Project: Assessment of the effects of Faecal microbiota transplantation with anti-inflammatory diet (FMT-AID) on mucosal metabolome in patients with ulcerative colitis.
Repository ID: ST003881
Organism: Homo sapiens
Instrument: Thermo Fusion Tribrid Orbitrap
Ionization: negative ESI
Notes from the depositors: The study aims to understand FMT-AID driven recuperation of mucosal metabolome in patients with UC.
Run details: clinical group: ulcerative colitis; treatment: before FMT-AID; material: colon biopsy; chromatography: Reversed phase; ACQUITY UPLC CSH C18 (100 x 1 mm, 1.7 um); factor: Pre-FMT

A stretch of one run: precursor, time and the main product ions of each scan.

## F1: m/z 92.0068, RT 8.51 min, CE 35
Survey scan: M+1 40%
strong (>30%): 58.8309 79.9869 73.3003 62.1773 52.8825 51.9145 53.5518 58.3853 64.0200 63.2256

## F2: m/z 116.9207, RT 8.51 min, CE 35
strong (>30%): 99.9255
medium (5-30%): 73.0293
weak (<5%): 100.9255 71.0500 59.0136

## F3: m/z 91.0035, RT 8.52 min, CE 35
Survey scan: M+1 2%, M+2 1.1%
strong (>30%): 72.8298 55.7379 51.3872 81.9000 70.3614 73.6271 64.6809 73.3696 74.1740 77.0063 67.9899

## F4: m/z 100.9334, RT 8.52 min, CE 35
strong (>30%): 100.9333 83.9307
medium (5-30%): 78.1113 89.9329 91.0256

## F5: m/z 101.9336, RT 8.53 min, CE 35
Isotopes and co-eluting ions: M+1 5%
strong (>30%): 83.9307 67.0025 77.1339 84.1204 62.4914

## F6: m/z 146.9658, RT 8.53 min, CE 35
strong (>30%): 61.9881
weak (<5%): 102.9318 100.9334 59.0135 101.0241 102.9376 59.0225

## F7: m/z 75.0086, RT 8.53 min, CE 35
strong (>30%): 75.0085
medium (5-30%): 64.8778 55.6150 72.9927 54.7178

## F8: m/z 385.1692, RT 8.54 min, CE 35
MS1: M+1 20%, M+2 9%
strong (>30%): 385.1694 112.9854
medium (5-30%): 96.9599 79.9572 80.9649
weak (<5%): 180.9733 56.0460 380.0135 68.8882 122.9045 175.8302 245.1737 70.0049 169.0288

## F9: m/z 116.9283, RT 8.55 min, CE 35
strong (>30%): 99.9256 116.9283
weak (<5%): 73.0293 100.9257 71.0500

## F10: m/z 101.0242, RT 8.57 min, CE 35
strong (>30%): 83.9307 101.0244 75.9321

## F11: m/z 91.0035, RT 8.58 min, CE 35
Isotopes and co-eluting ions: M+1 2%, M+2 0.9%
strong (>30%): 50.9058 50.3196 60.8702 87.2278 86.0517 58.6063

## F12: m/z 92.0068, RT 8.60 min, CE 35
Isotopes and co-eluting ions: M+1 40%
strong (>30%): 51.6857

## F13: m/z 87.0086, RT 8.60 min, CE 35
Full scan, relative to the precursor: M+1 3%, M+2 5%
strong (>30%): 87.0085 75.3010

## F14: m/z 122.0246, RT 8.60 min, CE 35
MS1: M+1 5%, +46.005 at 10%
strong (>30%): 122.0245 94.0297 61.9881 92.0266
medium (5-30%): 92.8797 102.8670 102.8625

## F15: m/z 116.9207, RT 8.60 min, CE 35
strong (>30%): 99.9255
medium (5-30%): 73.0292
weak (<5%): 100.9257 71.0501 59.0136

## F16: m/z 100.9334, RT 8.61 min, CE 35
strong (>30%): 100.9333
medium (5-30%): 83.9307 74.0126 62.9698

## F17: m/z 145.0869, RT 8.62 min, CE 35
strong (>30%): 100.9334
medium (5-30%): 99.9256
weak (<5%): 101.9336 99.0813 83.9306 116.9284 115.9206 145.0871

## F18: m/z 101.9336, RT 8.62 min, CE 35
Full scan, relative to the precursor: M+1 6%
strong (>30%): 101.9337 62.2772 84.1300 65.8398 50.3537 77.1026 82.2928

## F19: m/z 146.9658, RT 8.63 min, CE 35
strong (>30%): 61.9881
weak (<5%): 102.9317 89.9572 106.0233 74.8843

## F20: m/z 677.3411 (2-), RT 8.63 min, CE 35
strong (>30%): 189.0702 173.5432 173.5337 141.0668 145.0980
medium (5-30%): 147.0597 573.9111 99.0563 534.9119 763.7244 637.6392 344.0616 672.2869 698.3256 175.2037 151.4577 170.3958 57.1197

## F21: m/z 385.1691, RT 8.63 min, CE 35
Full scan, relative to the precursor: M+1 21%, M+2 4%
strong (>30%): 385.1690 112.9854
medium (5-30%): 96.9599 79.9572 80.9650
weak (<5%): 153.1042 261.8915 207.7948 59.9536 217.8095 155.8040

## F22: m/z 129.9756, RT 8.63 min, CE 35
strong (>30%): 61.9881
medium (5-30%): 100.9334
weak (<5%): 88.0402 98.9390 99.9255 61.0924 90.0187

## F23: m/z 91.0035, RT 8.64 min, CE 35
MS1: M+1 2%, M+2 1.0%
strong (>30%): 71.8917 83.8359 56.8687 54.0701 75.5537 52.5608 53.4390 59.1292

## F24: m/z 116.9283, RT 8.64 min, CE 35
strong (>30%): 99.9255 116.9283
weak (<5%): 73.0293 100.9258 71.0500 59.0135

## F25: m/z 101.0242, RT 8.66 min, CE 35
strong (>30%): 83.9306 101.0240 57.0344 78.9241 61.8975

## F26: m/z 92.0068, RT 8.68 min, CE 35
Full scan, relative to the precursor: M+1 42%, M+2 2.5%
strong (>30%): 50.2305 68.6557 71.9464

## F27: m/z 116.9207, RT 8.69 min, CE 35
strong (>30%): 99.9255
medium (5-30%): 73.0293
weak (<5%): 100.9257 71.0500 59.0135

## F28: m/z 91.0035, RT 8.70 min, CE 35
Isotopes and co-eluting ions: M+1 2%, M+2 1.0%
strong (>30%): 76.7540 54.2289 66.2723 66.9644 65.7049 58.8035

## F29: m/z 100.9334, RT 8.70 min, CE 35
strong (>30%): 100.9334 83.9308
medium (5-30%): 64.5993 52.6917 53.2714 66.4957 75.7923 68.1291 62.4000

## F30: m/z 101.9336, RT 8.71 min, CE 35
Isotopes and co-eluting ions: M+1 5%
strong (>30%): 99.4496 84.8127 97.5223 68.5692 68.2424 56.4237 75.7105 72.5737 50.2002 65.0146 52.7653 95.9893 91.0865

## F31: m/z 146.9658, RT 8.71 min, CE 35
strong (>30%): 61.9881
weak (<5%): 102.9318 58.9587 59.0136 83.9670 108.9512 131.1704 103.0774

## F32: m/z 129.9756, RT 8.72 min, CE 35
strong (>30%): 61.9881
medium (5-30%): 100.9334
weak (<5%): 88.0401 98.9390 107.8687

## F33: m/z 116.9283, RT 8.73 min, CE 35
strong (>30%): 99.9255 116.9283
medium (5-30%): 73.0292
weak (<5%): 100.9257 71.0500

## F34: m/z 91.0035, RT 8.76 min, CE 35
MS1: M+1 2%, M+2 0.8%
strong (>30%): 74.7663 59.6735 50.7578 55.3148 52.5244 57.0918

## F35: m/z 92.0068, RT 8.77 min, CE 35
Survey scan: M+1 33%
strong (>30%): 56.3544 56.5488 58.0732 51.9411 83.9965

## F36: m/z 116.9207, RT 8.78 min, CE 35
strong (>30%): 99.9255
weak (<5%): 73.0292 100.9258 71.0500 59.0136

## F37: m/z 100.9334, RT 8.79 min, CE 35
strong (>30%): 100.9335 83.9306
medium (5-30%): 57.0344

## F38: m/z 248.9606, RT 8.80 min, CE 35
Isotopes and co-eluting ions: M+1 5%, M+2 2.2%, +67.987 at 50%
strong (>30%): 112.9854
medium (5-30%): 68.9955 96.9599 79.9572
weak (<5%): 92.9199 136.9097

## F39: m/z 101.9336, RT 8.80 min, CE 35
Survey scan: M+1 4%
strong (>30%): 73.6935 56.9038 56.1807 72.3236

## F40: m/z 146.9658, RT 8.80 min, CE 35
strong (>30%): 61.9881
medium (5-30%): 102.9318
weak (<5%): 59.0136 101.0241 119.0906

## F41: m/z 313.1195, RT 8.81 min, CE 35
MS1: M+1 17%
strong (>30%): 313.1212 185.0079 183.0123 96.9599
medium (5-30%): 213.1034 59.0136 241.0971 269.1302 254.0347 193.7786 198.2499 218.8297 70.8799 101.0809

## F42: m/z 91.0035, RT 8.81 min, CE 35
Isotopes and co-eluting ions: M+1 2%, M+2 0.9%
strong (>30%): 50.6624 85.3914 55.7471 82.2535 73.1540 85.3886 54.9116

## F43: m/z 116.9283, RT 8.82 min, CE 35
strong (>30%): 99.9256 116.9283
medium (5-30%): 73.0292
weak (<5%): 100.9258 71.0500

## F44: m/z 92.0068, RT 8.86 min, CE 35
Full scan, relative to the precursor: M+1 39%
strong (>30%): 81.4311 55.5411 77.2470 71.1385 85.2422 61.4490

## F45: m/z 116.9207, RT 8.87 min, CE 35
strong (>30%): 99.9256
medium (5-30%): 73.0292
weak (<5%): 100.9257 71.0500

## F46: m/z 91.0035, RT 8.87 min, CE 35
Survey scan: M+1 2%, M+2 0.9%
strong (>30%): 55.2318 71.7200 51.6399 74.1506 63.0017 73.8596 77.4767 80.9943 76.4244

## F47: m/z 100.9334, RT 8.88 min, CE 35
strong (>30%): 100.9334 83.9307
medium (5-30%): 80.0227

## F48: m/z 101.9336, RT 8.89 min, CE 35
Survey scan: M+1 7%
strong (>30%): 93.1246 70.0784 86.8720

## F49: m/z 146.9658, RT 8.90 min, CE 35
strong (>30%): 61.9881
medium (5-30%): 102.9320
weak (<5%): 59.0137 101.0241 89.0239 71.9902 62.0670 119.1235

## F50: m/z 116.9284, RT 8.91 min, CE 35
strong (>30%): 99.9256 116.9283
weak (<5%): 73.0292 100.9257 71.0500

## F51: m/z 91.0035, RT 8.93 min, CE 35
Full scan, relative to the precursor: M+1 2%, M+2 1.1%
strong (>30%): 51.3635 66.8384 54.2134 58.1110 72.7780 52.7242

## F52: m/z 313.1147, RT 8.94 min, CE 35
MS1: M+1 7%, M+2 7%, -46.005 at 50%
strong (>30%): 207.0513
medium (5-30%): 267.1089 180.9992 225.0619
weak (<5%): 269.1293 165.0043 249.0983 121.0324 313.1112 185.0077 183.0120 189.0406

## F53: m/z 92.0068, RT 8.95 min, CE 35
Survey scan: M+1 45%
strong (>30%): 77.2375 89.3595 69.8750 55.0504 58.8217 90.0802

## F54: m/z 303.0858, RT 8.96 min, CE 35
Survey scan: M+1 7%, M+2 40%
strong (>30%): 134.0972 96.9599 101.9407 145.9304 259.1820 79.9571 126.8465 111.8438 201.9364

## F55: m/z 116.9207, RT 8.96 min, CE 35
strong (>30%): 99.9255
medium (5-30%): 73.0292
weak (<5%): 100.9257 71.0500

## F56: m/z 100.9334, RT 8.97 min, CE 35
strong (>30%): 100.9333
medium (5-30%): 83.9306 71.9231

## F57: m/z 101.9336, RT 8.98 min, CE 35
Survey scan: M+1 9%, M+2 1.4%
strong (>30%): 99.9253 68.3584 75.2904 85.6656 78.1067 50.2423

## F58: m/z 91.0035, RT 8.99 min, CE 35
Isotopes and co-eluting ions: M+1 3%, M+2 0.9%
strong (>30%): 50.2728 84.1362 64.0306 54.0060 56.6378 74.1413 69.2180

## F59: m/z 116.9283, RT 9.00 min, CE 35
strong (>30%): 99.9255 116.9283
weak (<5%): 73.0293 100.9258 71.0500

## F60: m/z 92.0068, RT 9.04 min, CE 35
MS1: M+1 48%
strong (>30%): 85.1211 58.0453 90.1252 58.9199

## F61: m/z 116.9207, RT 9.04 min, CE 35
strong (>30%): 99.9256
weak (<5%): 73.0293 100.9257 71.0500 59.0136

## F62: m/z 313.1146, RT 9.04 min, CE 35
strong (>30%): 207.0512 313.1106 183.0121 185.0077
medium (5-30%): 184.0151 79.9573 295.0267 83.0679 56.9564 214.1221 222.2698 205.1467 165.8037

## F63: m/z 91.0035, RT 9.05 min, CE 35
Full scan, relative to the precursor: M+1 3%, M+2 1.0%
strong (>30%): 53.1497 68.1678 65.9407 53.8206 83.0983

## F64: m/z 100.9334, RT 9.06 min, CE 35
strong (>30%): 100.9334 83.9306
medium (5-30%): 81.0594

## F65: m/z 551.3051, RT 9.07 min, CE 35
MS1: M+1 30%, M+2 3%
strong (>30%): 551.3049
medium (5-30%): 96.9599
weak (<5%): 361.3437 278.9144 116.9283 65.0581 237.8317 76.9755 134.9528 174.9559 227.9059 58.8900

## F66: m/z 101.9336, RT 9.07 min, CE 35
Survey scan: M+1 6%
strong (>30%): 83.9306 56.1116 57.2549 58.8313 61.4359 79.0771

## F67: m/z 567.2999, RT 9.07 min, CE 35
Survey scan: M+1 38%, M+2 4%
strong (>30%): 567.3000
medium (5-30%): 96.9598
weak (<5%): 180.2153 63.0328 173.1543 289.7313 64.9298 64.0327 546.1835 132.8521 103.8666 105.0365

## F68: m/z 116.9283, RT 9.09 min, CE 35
strong (>30%): 99.9256 116.9283
weak (<5%): 100.9257 73.0293 71.0500

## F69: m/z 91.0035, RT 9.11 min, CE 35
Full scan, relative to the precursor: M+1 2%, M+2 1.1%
strong (>30%): 55.6958 60.4438 52.1458 82.5518 54.7878

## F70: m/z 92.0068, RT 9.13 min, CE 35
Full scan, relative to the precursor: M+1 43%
strong (>30%): 88.9126 87.5075 79.0852 51.9948

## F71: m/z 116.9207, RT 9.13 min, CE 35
strong (>30%): 99.9256
weak (<5%): 73.0292 100.9258 71.0500

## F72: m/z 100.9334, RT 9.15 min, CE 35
strong (>30%): 100.9333 83.9306
medium (5-30%): 55.8961

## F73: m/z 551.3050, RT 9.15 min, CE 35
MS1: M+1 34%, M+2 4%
strong (>30%): 551.3051
medium (5-30%): 96.9598
weak (<5%): 130.9442 542.0353 151.8507 204.8805 143.8915 258.0505 79.9571 521.2949 169.8752 312.0084 51.9471 210.8488

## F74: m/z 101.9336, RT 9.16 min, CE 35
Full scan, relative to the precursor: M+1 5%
strong (>30%): 55.1481 80.2915 75.7111 66.2193 58.8059 55.2855 67.6718 76.8402
